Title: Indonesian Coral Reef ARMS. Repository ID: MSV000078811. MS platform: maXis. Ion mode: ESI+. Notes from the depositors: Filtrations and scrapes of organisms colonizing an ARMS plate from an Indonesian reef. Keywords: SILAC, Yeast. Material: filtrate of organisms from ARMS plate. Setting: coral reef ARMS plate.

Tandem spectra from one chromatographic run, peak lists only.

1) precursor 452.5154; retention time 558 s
95.087 16
96.089 12
100.077 13
111.046 16
114.089 15
115.035 23
123.038 12
127.106 14
135.125 13
143.113 14
149.091 13
152.110 15
163.118 15
177.086 13
179.112 13
205.072 15
237.205 17
282.112 13
295.150 15
301.154 13
347.224 12
367.250 12
383.897 12
391.263 12
420.225 15
449.367 12
450.291 25
452.514 100

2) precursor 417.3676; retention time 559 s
113.092 18
121.031 18
125.055 18
140.047 18
149.096 25
151.103 20
158.968 20
199.153 29
202.090 21
205.112 19
211.058 18
223.130 20
280.154 32
289.139 20
327.220 21
329.198 33
331.205 26
334.173 19
335.229 19
347.230 18
357.149 19
359.212 18
359.257 28
361.185 23
373.314 28
415.246 31
415.278 32
417.364 100

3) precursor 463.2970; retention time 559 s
121.099 21
123.120 23
130.122 20
137.139 22
150.060 22
153.048 22
188.065 20
193.079 30
232.099 21
235.132 22
291.160 21
333.206 19
347.256 20
359.131 21
375.332 24
387.229 22
390.269 22
395.292 23
403.228 20
406.203 21
421.238 20
445.214 20
445.278 24
447.336 21
461.270 38
461.318 32
461.359 28
463.303 100

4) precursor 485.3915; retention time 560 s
116.049 17
120.054 6
121.101 6
123.115 6
149.109 7
150.109 7
158.958 7
209.076 7
212.190 6
222.115 7
226.949 6
264.175 6
275.120 6
291.229 6
374.229 9
400.284 10
403.280 6
409.798 6
431.343 7
441.350 6
442.254 6
443.351 7
482.529 13
483.231 6
483.284 9
483.364 13
483.536 10
485.393 100

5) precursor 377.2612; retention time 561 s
97.062 69
107.039 65
123.040 76
123.080 78
150.090 91
164.081 74
191.063 71
193.085 74
199.946 67
207.155 79
219.093 81
219.149 76
249.107 86
251.105 91
282.203 74
289.166 76
295.229 65
305.213 74
316.232 90
317.175 100
319.198 65
323.186 72
330.215 69
334.322 64
345.170 74
357.236 83
359.251 69
375.232 67

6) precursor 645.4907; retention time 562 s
115.073 7
153.084 6
237.116 7
253.147 6
263.117 6
263.195 7
277.130 6
289.166 6
295.157 8
295.191 6
296.118 6
307.143 8
310.138 6
310.296 6
312.324 10
380.741 6
433.329 7
439.069 6
489.225 7
505.380 7
532.431 7
541.429 7
543.446 7
643.411 9
643.465 13
643.524 18
643.794 7
645.490 100

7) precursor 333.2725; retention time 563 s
54.926 12
122.060 30
123.075 29
124.040 22
130.156 23
141.087 21
175.079 21
179.070 24
195.062 19
196.106 29
215.122 18
244.162 18
245.099 15
253.743 9
273.139 27
274.166 14
276.160 19
298.091 7
330.392 13
331.204 100

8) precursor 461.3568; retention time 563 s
110.115 32
111.004 37
112.118 38
123.058 31
127.120 33
160.110 38
161.055 35
166.065 35
177.089 38
186.081 36
221.119 33
235.049 34
263.163 32
277.176 33
281.124 35
281.170 32
307.142 37
313.202 40
324.694 52
333.169 34
362.078 33
373.362 35
391.276 36
405.237 33
458.348 41
459.300 72
459.344 100
461.359 72

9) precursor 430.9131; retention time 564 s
127.071 22
158.962 91
174.077 22
183.103 22
210.910 28
226.948 100
247.160 27
254.222 38
266.106 23
268.263 26
287.146 22
293.136 23
303.233 27
319.198 29
322.252 26
331.261 22
356.168 28
358.184 24
358.681 29
369.191 25
371.094 25
372.184 24
387.239 22
398.732 28
429.157 22
429.262 93
429.332 90
429.365 39

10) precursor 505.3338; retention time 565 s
123.042 20
139.106 19
191.039 20
192.069 18
210.117 17
241.062 18
261.146 17
263.157 33
275.121 20
287.160 18
313.206 20
331.261 17
332.251 17
345.281 22
351.168 18
373.172 20
389.267 18
399.361 20
432.296 19
447.305 19
461.346 19
502.407 24
503.227 21
503.300 45
503.342 22
503.358 20
503.396 36
505.331 100

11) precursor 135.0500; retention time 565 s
106.063 14
120.079 34
121.090 100
122.093 24
131.059 22

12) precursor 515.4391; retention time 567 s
116.045 12
124.047 11
125.060 12
150.090 12
158.971 12
169.043 23
177.086 10
179.059 10
180.110 11
191.072 10
201.124 10
252.806 13
263.128 13
277.124 19
306.783 12
309.067 10
333.275 12
351.183 12
417.285 11
417.330 12
444.320 12
447.281 13
455.206 11
461.217 10
473.393 11
513.348 38
513.412 100
515.438 81

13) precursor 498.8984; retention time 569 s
83.092 19
123.042 16
158.964 36
185.043 17
223.095 18
223.163 18
226.176 16
226.949 100
227.958 24
237.102 17
300.899 17
322.714 19
331.255 16
361.273 23
363.941 17
425.289 17
433.376 16
443.419 21
455.304 15
461.432 17
478.480 27
494.435 17
496.352 27
496.498 48
496.542 92
496.831 35
497.352 38
497.388 20

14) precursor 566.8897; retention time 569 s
113.065 21
123.115 19
130.145 21
139.038 19
157.120 19
158.965 26
190.135 19
197.083 22
226.951 100
237.142 23
251.201 19
275.041 19
275.120 19
279.161 22
337.186 22
363.300 20
364.192 21
371.218 22
457.358 22
496.278 19
499.409 20
563.377 32
563.570 35
564.378 31
564.607 33
565.322 25
565.362 23
565.375 38

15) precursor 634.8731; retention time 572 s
151.147 19
158.962 40
194.109 18
210.771 18
226.950 100
235.229 18
291.159 22
305.235 19
307.215 20
361.196 17
391.118 17
391.321 23
397.156 20
399.213 17
421.213 20
446.903 18
474.467 19
478.268 19
485.393 17
505.398 19
530.316 18
544.430 18
574.465 19
624.926 18
631.399 17
631.503 23
632.497 31
633.362 37

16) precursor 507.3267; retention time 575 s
90.974 15
165.083 14
207.137 16
209.079 13
235.131 13
238.116 14
240.265 13
241.071 14
249.185 13
254.278 20
276.192 13
281.213 14
291.149 13
321.141 15
329.263 16
337.162 12
417.335 14
417.369 12
429.248 14
448.338 15
449.380 13
476.301 13
477.266 15
504.325 23
504.398 13
505.224 13
505.332 100
507.325 81

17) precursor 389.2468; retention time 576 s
91.939 8
109.098 7
125.021 8
140.959 10
163.034 8
207.135 7
248.134 9
257.105 7
263.156 8
263.178 8
264.080 10
265.135 10
275.112 8
313.174 7
315.174 8
317.195 8
325.921 9
331.172 10
331.228 9
335.177 8
344.127 7
345.221 9
346.246 7
372.341 9
373.225 7
375.211 7
387.230 15
389.246 100

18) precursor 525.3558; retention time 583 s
95.086 30
123.118 26
125.093 27
181.116 23
210.183 27
223.208 27
232.980 25
235.132 29
257.259 26
259.130 27
268.123 23
272.292 41
282.329 30
285.141 44
285.167 27
313.178 100
352.225 23
457.355 28
463.424 25
466.525 24
489.323 36
506.547 30
508.548 48
522.311 25
522.599 60
523.320 28
523.594 34
525.358 56

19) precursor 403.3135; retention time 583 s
118.999 62
123.036 68
123.078 69
147.115 59
177.055 60
180.918 81
188.085 76
193.081 63
195.103 78
203.088 84
207.133 59
237.101 60
247.142 60
259.133 63
263.167 62
263.193 60
303.162 59
309.225 59
318.204 65
321.179 71
341.137 88
345.233 66
347.263 71
369.196 60
376.189 82
388.220 65
401.256 100
401.325 62

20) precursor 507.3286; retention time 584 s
54.912 15
123.043 12
133.107 13
137.053 12
137.128 14
181.079 13
186.090 15
221.114 13
252.895 13
254.275 18
257.132 13
261.111 13
277.294 16
279.193 14
282.177 13
305.290 13
322.336 12
323.183 15
359.301 12
372.981 13
477.270 14
490.549 14
492.551 17
504.334 14
504.343 14
505.332 98
505.425 13
507.328 100

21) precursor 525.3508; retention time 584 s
123.116 36
149.136 34
151.142 44
153.131 35
235.127 32
250.174 38
254.248 34
269.302 32
313.181 34
319.147 35
323.219 32
324.193 36
347.300 34
362.910 34
400.254 33
409.267 33
410.198 35
441.314 33
466.302 34
466.543 34
469.264 40
489.415 33
522.601 50
523.300 82
523.363 36
523.404 35
523.596 92
525.354 100

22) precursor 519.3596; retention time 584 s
121.097 39
122.106 31
135.108 32
141.050 34
145.044 31
157.090 33
165.082 39
174.993 35
193.075 31
207.070 31
267.082 30
277.141 53
304.137 35
321.244 30
325.133 35
349.276 41
373.169 32
377.225 30
407.235 46
455.390 32
457.392 39
458.412 30
461.086 35
516.446 41
517.318 74
517.351 55
517.398 66
517.413 100

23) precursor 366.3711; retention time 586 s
92.055 10
109.098 11
111.082 15
125.098 8
142.085 13
150.136 18
163.106 9
193.085 12
198.188 13
214.213 14
221.116 13
235.132 12
250.183 10
251.166 10
251.876 18
255.102 8
277.135 13
284.294 100
285.295 24
286.297 14
293.167 10
301.123 11
307.114 15
307.156 12
333.162 9
363.144 11
364.210 12
366.375 14

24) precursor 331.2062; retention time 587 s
104.023 9
115.075 11
123.055 11
133.097 14
149.084 9
161.057 8
162.097 11
168.104 11
170.136 16
171.077 10
175.147 12
179.104 8
190.125 8
193.120 11
196.978 11
202.132 12
203.098 10
205.046 9
214.116 15
233.103 9
240.269 18
243.127 9
261.148 11
313.191 9
319.189 9
329.036 12
329.160 10
331.205 100

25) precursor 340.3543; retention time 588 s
55.904 16
97.099 16
102.083 22
109.101 18
111.080 23
116.094 17
123.073 19
123.115 36
125.015 20
125.100 21
137.090 15
144.139 21
163.031 15
172.970 17
177.083 17
183.060 17
209.073 18
219.137 18
237.104 24
242.244 20
252.122 18
254.250 19
257.153 20
263.091 18
273.142 23
338.333 33
338.343 37
340.355 100

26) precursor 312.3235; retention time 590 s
98.092 27
99.042 41
108.102 13
119.081 21
122.106 25
123.078 21
158.066 27
164.116 27
167.071 33
175.018 27
176.041 24
181.070 34
191.063 30
206.039 21
206.116 26
213.238 21
240.151 27
243.053 23
245.071 17
252.182 21
294.313 20
309.844 20
312.326 100

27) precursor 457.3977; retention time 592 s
109.975 13
113.056 15
114.894 12
177.163 15
187.980 13
193.079 15
205.197 15
218.098 11
221.027 12
229.076 12
249.176 12
251.137 15
261.136 14
273.159 16
276.177 13
287.132 13
291.227 13
321.178 17
325.131 14
357.243 12
371.148 13
389.337 12
399.213 15
417.289 14
455.265 13
455.313 17
455.456 12
457.395 100

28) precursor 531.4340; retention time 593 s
153.047 20
158.965 19
167.064 26
195.126 20
212.097 20
219.129 19
236.134 19
250.079 22
271.116 21
280.967 19
315.196 20
335.225 19
365.366 24
375.201 22
375.725 20
415.231 19
433.284 22
433.367 20
445.306 21
460.371 20
472.419 20
495.262 22
496.831 20
515.375 20
525.283 20
529.313 31
529.445 100
531.437 84

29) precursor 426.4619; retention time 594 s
95.086 56
123.113 40
124.116 43
125.133 43
135.117 48
136.820 49
151.145 38
167.067 41
172.166 44
181.087 51
184.889 43
198.217 100
201.074 40
215.149 45
218.114 40
227.248 40
230.246 42
254.279 85
268.313 49
293.134 99
295.145 52
308.190 54
311.308 45
357.207 42
361.224 43
366.204 91
408.317 57
408.474 41

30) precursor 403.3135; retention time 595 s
120.080 45
123.076 51
125.097 69
134.032 54
134.999 48
136.120 47
137.135 44
193.075 51
193.097 79
197.108 53
221.078 45
225.073 48
261.069 46
261.127 46
263.131 48
273.157 52
283.251 45
284.173 49
287.127 48
291.218 45
305.151 52
315.183 48
331.219 51
337.182 74
349.187 51
401.257 73
401.290 58
403.319 100

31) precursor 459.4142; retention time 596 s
109.101 9
133.082 8
149.097 9
165.133 10
173.015 11
209.149 10
215.127 12
219.136 10
237.155 10
279.114 9
291.155 9
292.079 9
331.216 8
331.249 11
356.212 8
371.235 8
373.205 9
389.248 16
389.851 9
397.198 10
401.255 10
401.937 11
405.356 9
441.305 9
443.343 15
457.328 16
457.408 13
459.420 100

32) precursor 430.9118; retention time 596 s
153.050 16
158.965 100
165.085 16
179.143 17
226.950 83
232.138 15
235.100 16
291.147 15
301.208 15
311.295 13
316.174 14
319.150 17
342.264 13
360.205 15
369.213 13
369.248 15
371.211 16
373.305 15
387.179 15
391.371 13
405.328 15
424.786 13
428.222 15
429.170 13
429.203 30
429.262 16
429.331 16
429.368 21

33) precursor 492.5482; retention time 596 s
113.055 7
122.102 8
125.098 8
174.998 8
228.232 7
258.275 14
270.276 13
289.215 7
315.081 8
317.137 7
332.267 7
377.311 8
381.793 8
426.321 8
431.358 8
432.252 7
432.358 12
433.324 7
460.297 8
471.389 8
478.527 8
489.343 8
489.418 11
490.286 7
490.347 10
490.493 10
490.533 8
492.552 100

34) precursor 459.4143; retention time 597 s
123.051 8
137.058 9
155.085 8
180.065 7
187.147 8
189.047 8
193.088 8
203.085 8
208.065 12
213.096 7
247.211 7
287.193 7
321.235 7
327.131 8
358.249 7
373.345 8
389.236 11
403.273 7
421.206 8
421.913 8
426.200 7
428.232 9
436.963 7
457.298 9
457.343 16
457.363 13
457.403 10
459.416 100

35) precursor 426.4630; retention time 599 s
121.100 12
131.036 15
137.050 11
143.104 11
151.152 16
155.107 16
163.064 11
168.071 12
175.141 12
178.059 11
188.067 12
189.120 14
198.221 12
215.121 13
217.109 11
226.249 11
227.247 13
252.125 11
254.278 21
256.288 14
302.149 12
314.196 11
361.271 12
383.320 15
409.482 11
411.244 10
424.216 10
426.466 100

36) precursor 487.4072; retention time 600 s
101.063 25
134.086 19
172.115 19
197.152 19
219.137 19
221.119 21
226.946 26
237.101 20
247.201 23
249.182 21
251.128 23
294.115 19
330.287 19
349.230 19
369.180 21
369.275 19
402.333 22
419.275 21
430.335 19
453.288 23
484.412 19
485.256 25
485.306 26
485.367 25
485.398 46
485.495 26
485.740 23
487.410 100

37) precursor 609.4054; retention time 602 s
115.075 38
131.068 37
153.101 40
157.137 37
186.116 34
205.155 34
206.142 47
212.097 37
226.947 52
252.132 37
267.110 42
268.257 37
269.301 37
301.223 36
302.226 39
319.223 100
392.226 46
403.333 35
419.357 37
430.975 41
487.431 38
496.540 55
577.381 37
592.385 35
606.404 42
607.372 49
607.410 51
607.471 52

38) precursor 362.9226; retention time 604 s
90.974 16
109.023 16
149.091 14
150.094 17
153.052 28
158.962 65
163.146 16
167.795 16
193.774 15
195.095 14
207.149 16
221.077 15
221.148 17
223.100 15
226.944 43
233.109 15
249.188 18
250.185 16
261.026 15
271.165 14
275.150 16
300.881 14
305.202 21
307.124 16
313.921 16
361.160 41
361.217 78
361.266 100

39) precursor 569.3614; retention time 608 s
111.136 58
120.054 58
125.154 64
163.173 64
169.155 80
181.016 53
209.118 54
217.144 56
217.237 74
226.989 100
261.155 85
271.294 55
321.220 54
329.221 64
359.269 64
419.268 55
429.395 56
484.467 55
485.525 94
504.419 56
504.535 67
516.684 72
525.443 54
535.525 56
554.479 55
567.412 56
567.456 58
567.738 74

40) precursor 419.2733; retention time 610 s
109.096 21
179.105 14
197.047 18
202.071 16
203.071 15
221.078 15
257.141 17
274.157 16
277.141 15
293.150 21
309.162 17
315.169 15
322.247 17
329.200 15
330.343 17
333.127 18
352.681 20
357.218 17
361.224 20
362.277 16
371.243 17
376.267 18
391.195 17
417.184 15
417.252 29
417.305 46
417.374 22
419.272 100

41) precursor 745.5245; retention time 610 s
82.070 11
135.010 11
213.122 10
215.124 100
215.185 11
216.147 10
216.925 16
218.099 10
219.062 10
226.951 12
233.178 11
253.180 11
263.210 9
305.175 10
309.176 10
355.212 11
419.302 9
494.568 84
495.572 36
496.563 11
553.386 32
554.381 10
555.381 14
741.635 11
742.470 11
742.503 11
742.657 11
743.579 21

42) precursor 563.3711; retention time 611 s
123.012 11
123.076 8
150.105 8
158.963 9
181.085 9
181.119 8
208.192 8
223.054 10
226.952 20
268.108 8
319.100 9
326.394 9
336.175 8
347.176 8
460.352 10
460.390 9
473.438 8
506.569 13
508.525 8
541.372 8
544.470 9
546.260 8
561.310 12
561.360 12
561.407 17
561.450 8
561.489 12
563.379 100

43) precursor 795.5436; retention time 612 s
204.061 10
208.138 14
261.101 15
262.117 10
263.120 27
263.158 36
265.106 10
265.145 10
267.119 10
293.169 10
294.138 11
313.175 28
313.275 10
337.231 11
484.104 10
494.559 65
495.566 40
496.587 13
553.387 100
554.384 19
555.389 25
575.501 11
595.355 11
725.455 11
765.513 11
771.959 10
793.522 13
795.543 21

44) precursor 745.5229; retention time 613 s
115.071 12
197.154 12
199.127 12
209.784 14
214.116 11
215.122 98
216.916 16
217.100 65
222.140 12
277.169 12
283.145 11
313.172 17
363.202 11
383.160 12
393.254 11
401.311 11
405.340 11
443.261 11
466.531 12
468.286 11
494.566 100
495.563 26
553.384 46
554.399 17
560.403 12
689.418 13
743.548 28
743.599 27

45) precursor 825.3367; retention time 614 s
123.044 7
158.967 9
202.999 6
226.947 38
260.107 10
261.154 7
263.193 13
291.115 6
292.150 10
293.136 34
293.166 30
295.151 14
297.128 8
306.158 7
313.175 35
314.182 15
337.195 8
494.566 17
495.577 9
553.386 100
554.388 32
555.384 24
556.363 11
569.349 7
641.437 7
822.599 10
822.668 9
823.470 9

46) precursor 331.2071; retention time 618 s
101.965 7
106.028 16
119.086 16
143.981 13
152.105 15
155.105 20
172.199 16
173.101 11
177.054 12
189.805 5
201.166 13
202.084 11
209.116 13
217.085 11
218.863 14
229.088 14
243.056 11
244.999 13
255.757 20
273.161 11
287.746 6
296.204 13
301.147 8
303.133 12
328.318 7
328.802 7
329.196 17
331.204 100

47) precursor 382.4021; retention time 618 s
109.100 17
121.059 15
121.083 17
130.117 21
132.982 14
137.094 19
158.154 100
159.156 20
163.146 19
185.072 19
186.975 17
193.079 16
227.017 16
245.086 16
245.108 15
253.134 21
273.173 19
279.005 14
302.177 18
304.145 16
307.225 18
311.134 16
312.322 21
335.195 16
341.205 16
380.163 18
380.318 16
382.400 73

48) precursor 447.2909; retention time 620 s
102.941 7
122.095 6
123.116 6
160.980 7
163.073 6
180.980 6
195.096 6
198.926 7
233.110 6
234.126 6
241.035 7
277.175 7
286.142 6
291.164 6
291.245 8
293.127 6
317.168 7
323.151 7
345.200 6
359.284 7
399.227 10
402.281 7
417.239 6
445.278 11
445.354 25
445.542 6
445.774 7
447.291 100

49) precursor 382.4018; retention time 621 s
109.098 15
123.038 10
123.122 12
126.122 9
128.027 12
137.088 10
139.072 11
139.111 9
147.113 11
158.152 81
159.117 9
159.156 20
170.104 10
172.169 9
173.052 11
176.047 9
179.039 16
180.985 8
195.066 14
208.123 9
210.126 9
277.105 9
280.298 17
296.329 10
325.154 9
367.993 9
380.355 9
382.405 100

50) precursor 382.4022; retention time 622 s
121.064 10
121.099 9
126.133 24
130.122 18
137.018 12
143.090 11
151.072 9
154.160 9
158.152 100
158.187 12
159.157 26
163.111 10
169.178 10
177.097 10
181.079 18
214.105 10
221.184 10
239.098 12
245.075 20
267.124 10
312.319 10
321.168 11
323.190 10
325.139 13
363.227 11
380.249 12
380.296 9
382.403 76

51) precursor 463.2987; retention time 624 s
113.130 13
153.050 18
158.965 13
179.105 12
195.093 12
207.078 12
207.137 12
242.279 13
245.153 12
245.252 13
287.747 13
309.127 20
309.165 21
321.146 13
347.144 13
349.217 12
357.195 13
373.226 15
373.280 12
375.282 13
377.193 19
389.267 12
418.877 13
444.333 12
460.326 21
461.277 21
461.385 19
463.299 100
